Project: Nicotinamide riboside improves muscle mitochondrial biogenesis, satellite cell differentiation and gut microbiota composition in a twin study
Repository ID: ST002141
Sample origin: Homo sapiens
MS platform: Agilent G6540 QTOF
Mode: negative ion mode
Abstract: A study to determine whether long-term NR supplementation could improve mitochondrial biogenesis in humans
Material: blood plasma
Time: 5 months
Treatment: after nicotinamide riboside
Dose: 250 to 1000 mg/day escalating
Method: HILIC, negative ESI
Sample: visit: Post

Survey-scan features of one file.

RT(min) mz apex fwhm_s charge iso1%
0.10 418.991 1.3e3 4 - -
0.13 568.996 1.2e3 9 - -
0.20 642.996 1.3e3 10 - -
0.23 296.999 1.3e3 8 - -
0.24 338.993 1.2e3 4 - -
0.25 709.000 1.3e3 10 - -
0.30 422.998 1.4e3 14 - -
0.31 384.995 1.3e3 16 - -
0.31 552.995 1.3e3 7 - -
0.32 368.988 1.3e3 12 - -
0.33 338.992 1.4e3 6 - -
0.34 410.996 1.2e3 9 - -
0.41 1149.241 4.3e4 3 1 38
0.41 1213.254 3.7e4 3 1 41
0.41 1277.266 3.0e4 3 1 39
0.41 1341.278 2.4e4 2 1 43
0.41 1405.291 2.1e4 2 1 49
0.41 1469.303 1.8e4 2 1 43
0.41 1533.316 1.2e4 3 1 53
0.41 1597.328 9.7e3 2 1 48
0.41 1319.280 3.2e3 2 - -
0.41 1409.268 2.9e3 2 - -
0.41 1113.258 2.9e3 2 - -
0.41 1383.292 2.1e3 2 - -
0.41 1511.317 1.6e3 2 - -
0.42 701.155 1.7e5 2 1 21
0.42 765.167 1.6e5 2 1 24
0.42 829.179 1.4e5 2 1 24
0.42 637.142 1.3e5 2 1 20
0.42 893.192 1.1e5 2 1 28
0.42 957.204 8.3e4 2 1 31
0.42 1021.217 5.9e4 2 1 36
0.42 573.130 5.7e4 2 1 18
0.42 1085.229 5.1e4 2 1 36
0.42 807.178 1.2e4 2 1 29
0.42 871.192 9.9e3 3 - -
0.42 935.203 8.8e3 2 - -
0.42 729.184 7.3e3 2 - -
0.42 793.197 7.3e3 2 - -
0.42 999.217 6.7e3 2 - -
0.42 827.162 6.3e3 2 - -
0.42 763.150 6.2e3 2 - -
0.42 665.173 5.5e3 2 - -
0.42 1063.230 5.3e3 2 - -
0.42 921.220 4.4e3 2 - -
0.42 699.139 4.4e3 2 - -
0.42 1127.240 4.3e3 2 - -
0.42 955.189 4.1e3 2 - -
0.42 1019.199 4.0e3 2 - -
0.42 985.232 3.8e3 2 - -
0.42 1191.255 3.7e3 2 - -
0.42 1255.267 3.5e3 2 - -
0.42 1083.210 2.9e3 2 - -
0.42 1049.244 2.8e3 2 - -
0.42 1211.238 2.8e3 2 - -
0.42 1147.226 2.6e3 2 - -
0.42 420.997 1.4e3 31 - -
0.42 620.995 1.3e3 21 - -
0.43 679.153 1.4e4 2 - -
0.43 615.140 1.3e4 2 - -
0.43 743.167 1.3e4 2 - -
0.43 509.118 9.7e3 2 - -
0.43 551.127 9.1e3 2 - -
0.43 569.135 3.2e3 2 - -
0.43 424.996 1.4e3 18 - -
0.43 771.006 1.2e3 28 - -
0.45 583.257 4.8e4 2 1 41
0.45 575.468 1.9e4 2 - -
0.45 577.483 1.5e4 2 - -
0.45 573.452 1.4e4 2 - -
0.45 293.177 1.8e3 4 - -
0.45 418.996 1.8e3 7 - -
0.45 518.995 1.7e3 7 - -
0.45 354.993 1.6e3 12 - -
0.45 544.998 1.6e3 17 - -
0.45 432.997 1.6e3 34 - -
0.45 317.000 1.5e3 4 - -
0.45 476.998 1.5e3 10 - -
0.45 563.002 1.5e3 28 - -
0.45 286.992 1.5e3 5 - -
0.45 537.000 1.4e3 27 - -
0.45 448.996 1.4e3 18 - -
0.45 579.000 1.4e3 20 - -
0.45 446.997 1.4e3 34 - -
0.45 438.994 1.4e3 29 - -
0.45 496.997 1.4e3 31 - -
0.45 280.987 1.4e3 6 - -
0.45 511.001 1.3e3 15 - -
0.45 304.992 1.3e3 6 - -
0.45 291.000 1.3e3 7 - -
0.45 653.006 1.3e3 6 - -
0.45 817.009 1.3e3 9 - -
0.45 506.997 1.3e3 43 - -
0.46 595.495 6.5e4 2 1 35
0.46 593.479 3.0e4 2 1 37
0.46 591.463 6.2e3 2 - -
0.46 308.998 2.5e3 8 - -
0.46 244.987 2.4e3 10 - -
0.46 334.997 2.2e3 4 - -
0.46 226.996 2.1e3 7 - -
0.46 396.995 1.7e3 20 - -
0.46 499.003 1.7e3 8 - -
0.46 500.998 1.7e3 12 - -
0.46 388.999 1.7e3 9 - -
0.46 465.003 1.7e3 10 - -
0.46 230.988 1.6e3 5 - -
0.46 372.999 1.6e3 12 - -
0.46 399.001 1.6e3 10 - -
0.46 380.999 1.6e3 6 - -
0.46 487.000 1.6e3 23 - -
0.46 368.992 1.6e3 9 - -
0.46 631.001 1.6e3 8 - -
0.46 663.004 1.5e3 29 - -
0.46 643.003 1.5e3 6 - -
0.46 629.008 1.5e3 6 - -
0.46 386.994 1.5e3 21 - -
0.46 609.002 1.5e3 7 - -
0.46 561.000 1.4e3 12 - -
0.46 703.003 1.4e3 15 - -
0.46 599.005 1.4e3 3 - -
0.46 645.002 1.4e3 18 - -
0.46 250.996 1.4e3 5 - -
0.46 481.001 1.4e3 21 - -
0.46 540.997 1.4e3 35 - -
0.46 705.005 1.3e3 21 - -
0.46 288.995 1.3e3 7 - -
0.46 266.992 1.3e3 6 - -
0.46 415.001 1.3e3 10 - -
0.46 665.002 1.3e3 31 - -
0.46 685.002 1.2e3 29 - -
0.46 254.990 1.2e3 14 - -
0.47 440.997 2.3e3 10 - -
0.47 341.004 2.3e3 3 - -
0.47 259.000 2.0e3 8 - -
0.47 306.998 2.0e3 17 - -
0.47 613.003 1.7e3 13 - -
0.47 468.995 1.7e3 18 - -
0.47 493.000 1.7e3 12 - -
0.47 524.999 1.7e3 16 - -
0.47 428.996 1.7e3 12 - -
0.47 338.996 1.7e3 11 - -
0.47 352.994 1.6e3 9 - -
0.47 402.997 1.6e3 9 - -
0.47 414.994 1.6e3 8 - -
0.47 532.998 1.6e3 15 - -
0.47 512.995 1.6e3 20 - -
0.47 444.989 1.6e3 9 - -
0.47 516.999 1.5e3 8 - -
0.47 366.997 1.5e3 10 - -
0.47 593.003 1.5e3 25 - -
0.47 394.992 1.5e3 7 - -
0.47 370.996 1.4e3 17 - -
0.47 336.992 1.4e3 33 - -
0.47 364.998 1.4e3 7 - -
0.47 475.000 1.4e3 7 - -
0.47 455.003 1.4e3 11 - -
0.47 456.999 1.4e3 3 - -
0.47 691.006 1.4e3 13 - -
0.47 330.996 1.3e3 6 - -
0.47 623.004 1.3e3 7 - -
0.47 837.010 1.3e3 9 - -
0.47 601.001 1.3e3 41 - -
0.47 641.005 1.3e3 7 - -
0.47 392.990 1.3e3 22 - -
0.47 607.002 1.3e3 10 - -
0.47 348.999 1.3e3 6 - -
0.47 488.995 1.3e3 31 - -
0.47 621.004 1.3e3 9 - -
0.47 843.008 1.3e3 7 - -
0.47 679.002 1.2e3 51 - -
0.48 473.001 2.0e3 25 - -
0.48 400.994 1.8e3 28 - -
0.48 416.996 1.7e3 17 - -
0.48 658.999 1.5e3 7 - -
0.48 478.996 1.5e3 11 - -
0.48 566.999 1.5e3 26 - -
0.48 322.997 1.5e3 5 - -
0.48 531.004 1.5e3 5 - -
0.48 549.000 1.4e3 19 - -
0.48 729.012 1.4e3 5 - -
0.48 616.999 1.4e3 17 - -
0.48 550.997 1.4e3 48 - -
0.48 513.002 1.4e3 31 - -
0.48 647.004 1.3e3 23 - -
0.48 583.002 1.3e3 22 - -
0.48 584.999 1.3e3 51 - -
0.48 661.004 1.3e3 28 - -
0.48 713.002 1.3e3 7 - -
0.48 312.993 1.3e3 9 - -
0.48 412.994 1.3e3 13 - -
0.48 633.001 1.3e3 24 - -
0.48 833.007 1.2e3 14 - -
0.48 296.995 1.2e3 9 - -
0.49 423.002 2.0e3 11 - -
0.49 463.000 1.6e3 13 - -
0.49 262.993 1.4e3 10 - -
0.49 737.010 1.3e3 6 - -
0.49 342.993 1.3e3 11 - -
0.49 521.000 1.2e3 26 - -
0.50 502.999 1.5e3 21 - -
0.50 436.994 1.5e3 15 - -
0.50 494.996 1.5e3 10 - -
0.50 484.996 1.4e3 32 - -
0.50 723.009 1.3e3 10 - -
0.50 741.004 1.2e3 32 - -
0.52 572.998 1.4e3 31 - -
0.53 659.006 1.4e3 4 - -
0.53 514.995 1.2e3 31 - -
0.54 187.007 9.8e4 2 1 7
0.54 419.060 4.6e3 2 - -
0.56 611.199 7.0e3 2 - -
0.56 655.237 1.2e3 2 - -
0.57 423.185 3.2e4 2 1 24
0.57 425.197 6.0e3 2 - -
0.57 396.996 1.4e3 21 - -
0.58 367.159 9.2e3 2 1 26
0.58 229.861 3.0e3 2 - -
0.58 978.983 1.7e3 4 - -
0.58 57.975 1.7e3 3 - -
0.58 314.991 1.4e3 18 - -
0.59 369.173 1.1e4 2 1 14
0.60 397.205 4.0e3 2 - -
0.63 178.881 4.7e3 7 - -
0.64 180.878 2.8e3 6 - -
0.65 878.590 4.6e3 2 - -
0.65 838.597 3.4e3 2 - -
0.65 355.000 1.5e3 9 - -
0.66 850.558 1.4e4 2 1 50
0.66 852.573 1.0e4 2 1 57
0.66 854.589 9.9e3 2 1 48
0.66 812.578 1.7e3 2 - -
0.66 291.006 1.5e3 7 - -
0.66 587.005 1.4e3 20 - -
0.66 268.989 1.4e3 18 - -
0.66 368.991 1.4e3 18 - -
0.66 511.002 1.3e3 6 - -
0.66 562.998 1.3e3 6 - -
0.66 492.997 1.2e3 38 - -
0.67 826.559 2.3e4 2 1 52
0.67 824.543 4.5e3 2 1 49
0.67 244.990 2.0e3 6 - -
0.67 306.998 1.7e3 11 - -
0.67 226.996 1.6e3 13 - -
0.67 274.993 1.5e3 12 - -
0.67 370.997 1.5e3 22 - -
0.67 426.990 1.4e3 7 - -
0.67 500.996 1.3e3 22 - -
0.67 633.003 1.3e3 15 - -
0.67 503.002 1.2e3 6 - -
0.67 230.988 1.2e3 12 - -
0.68 828.574 1.5e4 2 1 39
0.68 830.590 1.2e4 2 1 43
0.68 308.998 2.6e3 7 - -
0.68 318.986 1.8e3 3 - -
0.68 341.002 1.7e3 12 - -
0.68 362.994 1.5e3 9 - -
0.68 516.995 1.5e3 13 - -
0.68 515.004 1.2e3 17 - -
0.68 537.009 1.2e3 6 - -
0.68 444.992 1.2e3 12 - -
0.68 333.000 1.2e3 6 - -
0.68 389.001 1.2e3 8 - -
0.69 802.560 4.5e4 2 1 45
0.69 800.544 2.9e3 2 - -
0.69 340.997 1.7e3 9 - -
0.69 505.003 1.6e3 9 - -
0.69 623.000 1.4e3 18 - -
0.69 713.005 1.3e3 39 - -
0.69 334.996 1.3e3 4 - -
0.69 611.005 1.3e3 9 - -
0.69 346.997 1.2e3 12 - -
0.70 391.000 2.3e3 16 - -
0.70 356.996 1.7e3 31 - -
0.70 776.544 1.7e3 2 - -
0.70 322.994 1.6e3 10 - -
0.70 480.997 1.4e3 9 - -
0.70 286.992 1.3e3 16 - -
0.70 612.997 1.3e3 10 - -
0.72 455.005 1.3e3 9 - -
0.72 414.999 1.3e3 17 - -
0.76 356.992 1.5e3 5 - -
0.77 103.040 3.9e3 2 - -
0.77 340.997 1.4e3 8 - -
0.79 117.056 3.0e3 3 - -
0.91 129.056 1.5e4 4 - -
0.95 748.568 1.5e3 7 - -
0.96 746.551 1.2e3 6 - -
0.97 764.554 7.0e3 4 1 35
0.97 762.539 5.1e3 3 1 35
0.97 61.989 2.0e3 3 - -
1.00 736.523 1.6e3 3 1 46
1.00 314.991 1.5e3 10 - -
1.02 747.563 2.7e3 7 - -
1.02 745.549 2.5e3 6 - -
1.02 324.992 1.5e3 13 - -
1.02 481.001 1.3e3 21 - -
1.03 719.533 2.4e3 3 1 37
1.03 194.989 2.4e3 7 - -
1.03 452.996 1.9e3 9 - -
1.03 130.993 1.8e3 5 - -
1.03 399.002 1.7e3 7 - -
1.03 374.991 1.6e3 60 - -
1.03 572.994 1.5e3 9 - -
1.03 268.987 1.5e3 24 - -
1.03 645.000 1.5e3 26 - -
1.03 426.991 1.4e3 28 - -
1.03 396.992 1.4e3 7 - -
1.03 336.992 1.3e3 15 - -
1.03 286.988 1.3e3 12 - -
1.03 569.001 1.3e3 55 - -
1.03 333.000 1.3e3 13 - -
1.03 423.000 1.3e3 15 - -
1.03 532.998 1.3e3 37 - -
1.03 540.996 1.3e3 30 - -
1.03 474.996 1.3e3 38 - -
1.03 438.995 1.3e3 49 - -
1.03 342.992 1.2e3 9 - -
1.03 633.000 1.2e3 42 - -
1.04 112.986 5.9e4 4 1 2
1.04 178.051 2.8e4 2 - -
1.04 103.040 2.0e4 3 - -
1.04 68.996 1.1e4 4 - -
1.04 144.992 3.7e3 4 - -
1.04 162.983 3.2e3 5 - -
1.04 238.078 2.7e3 2 - -
1.04 244.987 2.6e3 4 - -
1.04 129.055 2.4e3 3 - -
1.04 226.994 2.1e3 4 - -
1.04 294.984 2.0e3 10 - -
1.04 416.999 2.0e3 4 - -
1.04 340.999 2.0e3 4 - -
1.04 259.001 1.8e3 7 - -
1.04 450.997 1.8e3 7 - -
1.04 307.002 1.7e3 5 - -
1.04 334.995 1.7e3 7 - -
1.04 118.993 1.7e3 4 - -
1.04 274.994 1.7e3 4 - -
1.04 368.994 1.7e3 14 - -
1.04 516.996 1.6e3 4 - -
1.04 286.995 1.6e3 6 - -
1.04 390.995 1.6e3 5 - -
1.04 449.001 1.5e3 8 - -
1.04 527.000 1.5e3 10 - -
1.04 476.991 1.5e3 7 - -
1.04 982.994 1.5e3 2 - -
1.04 402.996 1.5e3 17 - -
1.04 302.991 1.5e3 18 - -
1.04 418.994 1.5e3 35 - -
1.04 394.991 1.4e3 37 - -
1.04 386.993 1.4e3 9 - -
1.04 212.994 1.4e3 4 - -
1.04 504.999 1.4e3 18 - -
1.04 262.993 1.4e3 9 - -
1.04 544.995 1.4e3 7 - -
1.04 438.998 1.4e3 7 - -
1.04 434.996 1.3e3 36 - -
1.04 597.000 1.3e3 33 - -
1.04 673.000 1.3e3 17 - -
1.04 352.995 1.3e3 9 - -
1.04 344.989 1.3e3 9 - -
1.04 518.995 1.3e3 22 - -
1.04 468.996 1.3e3 37 - -
1.04 456.996 1.3e3 64 - -
1.04 464.997 1.3e3 26 - -
1.04 618.999 1.3e3 15 - -
1.04 727.006 1.2e3 23 - -
1.04 382.997 1.2e3 11 - -
1.04 346.992 1.2e3 6 - -
1.04 582.998 1.2e3 34 - -
1.05 226.990 1.9e3 6 - -
1.05 291.002 1.8e3 9 - -
1.05 490.997 1.5e3 10 - -
1.05 515.001 1.5e3 7 - -
1.05 280.986 1.5e3 12 - -
1.05 415.000 1.5e3 10 - -
1.05 487.002 1.4e3 7 - -
1.05 436.995 1.4e3 23 - -
1.05 420.998 1.4e3 26 - -
1.05 543.004 1.4e3 10 - -
1.05 534.999 1.4e3 52 - -
1.05 406.995 1.4e3 21 - -
1.05 494.994 1.4e3 10 - -
1.05 394.989 1.4e3 15 - -
1.05 617.002 1.3e3 37 - -
1.05 504.994 1.3e3 6 - -
1.05 511.003 1.3e3 3 - -
1.05 282.999 1.3e3 10 - -
1.05 537.000 1.3e3 34 - -
1.05 362.995 1.3e3 7 - -
1.05 462.997 1.2e3 21 - -
1.05 570.998 1.2e3 8 - -
1.06 448.307 1.2e4 4 1 29
1.06 339.000 1.8e3 6 - -
1.06 384.997 1.5e3 5 - -
1.06 400.995 1.5e3 14 - -
1.06 230.987 1.4e3 4 - -
1.06 396.998 1.2e3 6 - -
1.07 274.996 1.5e3 6 - -
1.07 322.994 1.2e3 10 - -
1.10 115.040 4.8e3 3 - -
